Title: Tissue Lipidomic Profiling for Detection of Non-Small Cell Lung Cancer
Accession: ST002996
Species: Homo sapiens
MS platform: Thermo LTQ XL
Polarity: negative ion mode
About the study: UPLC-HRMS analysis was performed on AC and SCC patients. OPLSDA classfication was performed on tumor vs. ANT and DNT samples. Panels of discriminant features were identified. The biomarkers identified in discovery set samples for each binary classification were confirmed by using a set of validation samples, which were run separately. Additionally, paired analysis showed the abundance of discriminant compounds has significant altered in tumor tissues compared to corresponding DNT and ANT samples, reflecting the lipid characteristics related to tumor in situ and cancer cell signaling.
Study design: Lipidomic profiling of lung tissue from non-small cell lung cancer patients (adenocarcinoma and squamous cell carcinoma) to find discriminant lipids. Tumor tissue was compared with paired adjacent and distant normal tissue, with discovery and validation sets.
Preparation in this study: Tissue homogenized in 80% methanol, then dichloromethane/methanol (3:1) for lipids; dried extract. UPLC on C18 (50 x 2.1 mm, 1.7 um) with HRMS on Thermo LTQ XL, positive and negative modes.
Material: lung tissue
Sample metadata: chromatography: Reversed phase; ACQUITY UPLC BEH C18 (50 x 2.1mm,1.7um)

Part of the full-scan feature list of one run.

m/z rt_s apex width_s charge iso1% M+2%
121.003 6 3.1e5 5 - - -
125.899 6 1.1e5 10 - - -
126.969 11 4.3e5 10 - - -
146.937 13 8.2e4 7 - - -
125.899 17 9.2e4 8 - - -
121.003 18 3.1e5 11 - - -
121.003 21 3.0e5 7 - - -
125.899 21 7.2e4 5 - - -
260.973 21 5.0e4 19 - - -
126.969 23 4.4e5 7 - - -
121.028 23 1.8e5 5 - - -
158.974 24 1.3e5 6 - - -
293.175 25 3.6e5 5 - - -
242.175 25 1.0e5 5 - - -
383.316 25 7.3e4 4 - - -
617.154 27 4.0e5 12 - - -
308.098 27 3.2e5 10 - - -
341.025 27 3.1e5 13 - - -
252.945 28 5.7e5 6 - - -
280.826 28 5.6e5 7 - - -
160.914 28 5.3e5 7 - - -
308.916 28 5.3e5 10 - - -
458.867 28 5.1e5 10 - - -
246.873 28 5.0e5 10 - - -
317.940 28 4.9e5 9 - - -
362.791 28 4.9e5 6 - - -
366.874 28 4.8e5 6 - - -
110.982 28 4.8e5 6 - - -
372.820 28 4.7e5 8 - - -
126.903 28 4.5e5 6 - - -
367.105 28 4.4e5 9 - - -
357.877 28 4.3e5 7 - - -
468.895 28 4.2e5 8 - - -
282.020 28 3.8e5 7 - - -
222.867 28 3.7e5 8 - - -
101.037 28 3.7e5 7 - - -
330.997 28 3.5e5 10 - - -
318.809 28 3.5e5 9 - - -
226.064 28 3.3e5 7 - - -
351.932 28 2.9e5 8 - - -
524.768 28 2.4e5 9 - - -
452.922 30 5.7e5 9 - - -
226.815 30 5.6e5 6 - - -
110.897 30 5.4e5 6 - - -
380.851 30 5.3e5 9 - - -
186.917 30 5.2e5 8 - - -
104.034 30 5.2e5 14 - - -
364.877 30 5.1e5 8 - - -
306.829 30 5.0e5 7 - - -
356.846 30 5.0e5 7 - - -
226.977 30 4.7e5 7 - - -
250.948 30 4.6e5 7 - - -
300.748 30 4.4e5 7 - - -
243.957 30 4.4e5 11 - - -
191.967 30 4.4e5 8 - - -
290.855 30 4.2e5 7 - - -
373.812 30 4.2e5 6 - - -
496.767 30 4.1e5 6 - - -
293.973 30 4.1e5 10 - - -
289.067 30 4.0e5 7 - - -
287.001 30 4.0e5 6 - - -
228.813 30 3.9e5 6 - - -
238.024 30 3.9e5 10 - - -
197.962 30 3.9e5 6 - - -
288.769 30 3.8e5 6 - - -
391.873 30 3.8e5 5 - - -
176.008 30 3.7e5 12 - - -
370.822 30 3.6e5 7 - - -
297.883 30 3.4e5 5 - - -
456.781 30 3.3e5 7 - - -
224.818 30 3.2e5 8 - - -
162.911 30 3.2e5 9 - - -
355.841 30 3.2e5 5 - - -
498.765 30 3.1e5 7 - - -
207.967 30 3.1e5 11 - - -
172.990 30 3.0e5 10 - - -
536.883 30 2.8e5 9 - - -
353.048 30 2.8e5 12 - - -
188.020 30 2.7e5 13 - - -
187.990 30 2.4e5 11 - - -
388.119 30 2.4e5 8 - - -
432.864 30 2.1e5 9 - - -
125.023 30 2.0e5 16 - - -
607.125 30 2.0e5 13 - - -
236.844 31 5.6e5 7 - - -
299.918 31 5.5e5 8 - - -
323.016 31 5.5e5 3 - - -
234.847 31 5.4e5 8 - - -
506.796 31 5.4e5 6 - - -
296.800 31 5.3e5 7 - - -
390.880 31 5.3e5 11 - - -
310.777 31 5.2e5 5 - - -
438.810 31 4.5e5 8 - - -
328.838 31 4.5e5 9 - - -
272.929 31 4.2e5 5 - - -
272.999 31 4.1e5 7 - - -
172.021 31 4.1e5 14 - - -
127.050 31 3.8e5 11 - - -
308.780 31 3.7e5 7 - - -
381.844 31 3.6e5 5 - - -
440.807 31 3.3e5 7 - - -
341.108 31 3.2e5 15 - - -
359.874 31 3.1e5 8 - - -
216.048 31 2.9e5 13 - - -
206.102 31 2.7e5 19 - - -
300.047 31 2.5e5 13 - - -
257.075 31 2.3e5 11 - - -
117.007 31 2.3e5 13 - - -
340.864 31 2.2e5 9 - - -
392.877 31 2.2e5 10 - - -
309.908 31 2.0e5 10 - - -
335.061 32 5.7e5 13 - - -
118.929 32 5.2e5 13 - - -
150.041 32 5.1e5 13 - - -
189.056 32 5.0e5 9 - - -
236.020 32 5.0e5 11 - - -
162.956 32 4.9e5 6 - - -
119.033 32 4.7e5 11 - - -
301.916 32 4.7e5 8 - - -
115.019 32 4.6e5 9 - - -
141.088 32 4.5e5 9 - - -
227.982 32 4.5e5 9 - - -
172.984 32 4.3e5 10 - - -
350.945 32 4.2e5 7 - - -
448.838 32 3.9e5 11 - - -
197.939 32 3.6e5 8 - - -
330.835 32 3.4e5 7 - - -
298.931 32 3.4e5 8 - - -
267.987 32 3.4e5 9 - - -
526.106 32 3.3e5 10 - - -
256.902 32 3.2e5 13 - - -
249.953 32 3.1e5 10 - - -
327.969 32 3.0e5 10 - - -
366.919 32 3.0e5 10 - - -
319.976 32 2.8e5 10 - - -
240.048 32 2.8e5 8 - - -
143.033 32 2.5e5 16 - - -
154.879 32 2.4e5 5 - - -
184.097 32 2.3e5 10 - - -
199.032 32 2.2e5 10 - - -
244.907 32 2.1e5 7 - - -
544.116 32 2.0e5 14 - - -
164.037 32 1.8e5 13 - - -
112.980 33 5.2e5 10 - - -
131.045 33 4.6e5 15 - - -
137.023 33 4.6e5 15 - - -
211.970 33 4.6e5 11 - - -
276.076 33 3.9e5 13 - - -
411.127 33 3.9e5 9 - - -
214.032 33 3.9e5 15 - - -
196.022 33 3.7e5 13 - - -
205.016 33 3.6e5 9 - - -
341.005 33 3.3e5 7 - - -
180.065 33 3.3e5 11 - - -
395.132 33 3.2e5 7 - - -
367.158 33 3.2e5 8 - - -
271.103 33 3.2e5 11 - - -
474.841 33 2.9e5 8 - - -
406.854 33 2.9e5 9 - - -
542.828 33 2.8e5 6 - - -
398.822 33 2.8e5 10 - - -
315.024 33 2.3e5 9 - - -
302.065 33 2.3e5 12 - - -
258.059 33 2.0e5 8 - - -
467.152 33 1.8e5 8 - - -
310.114 33 1.8e5 9 - - -
338.866 34 5.1e5 10 - - -
186.037 34 5.1e5 13 - - -
129.037 34 3.0e5 13 - - -
117.054 34 3.0e5 12 - - -
387.114 34 2.7e5 17 - - -
101.023 34 2.5e5 13 - - -
348.895 34 2.4e5 11 - - -
209.065 34 2.3e5 12 - - -
248.053 34 2.3e5 11 - - -
377.934 34 2.0e5 7 - - -
134.046 34 2.0e5 9 - - -
184.001 34 1.8e5 13 - - -
142.997 34 1.8e5 12 - - -
152.034 35 5.7e5 13 - - -
313.119 35 5.6e5 9 - - -
324.890 35 5.4e5 10 - - -
197.019 35 5.0e5 9 - - -
421.147 35 4.9e5 9 - - -
189.112 35 4.1e5 8 - - -
437.197 35 3.8e5 10 - - -
103.038 35 3.7e5 16 - - -
197.117 35 3.1e5 6 - - -
221.999 35 3.1e5 13 - - -
151.039 35 3.1e5 13 - - -
171.101 35 2.5e5 10 - - -
145.049 35 2.4e5 8 - - -
329.114 35 2.1e5 8 - - -
132.011 35 2.0e5 10 - - -
227.128 35 1.6e5 10 - - -
241.091 36 4.8e5 12 - - -
163.111 36 4.8e5 10 - - -
193.099 36 4.7e5 14 - - -
343.077 36 4.2e5 8 - - -
295.108 36 2.6e5 9 - - -
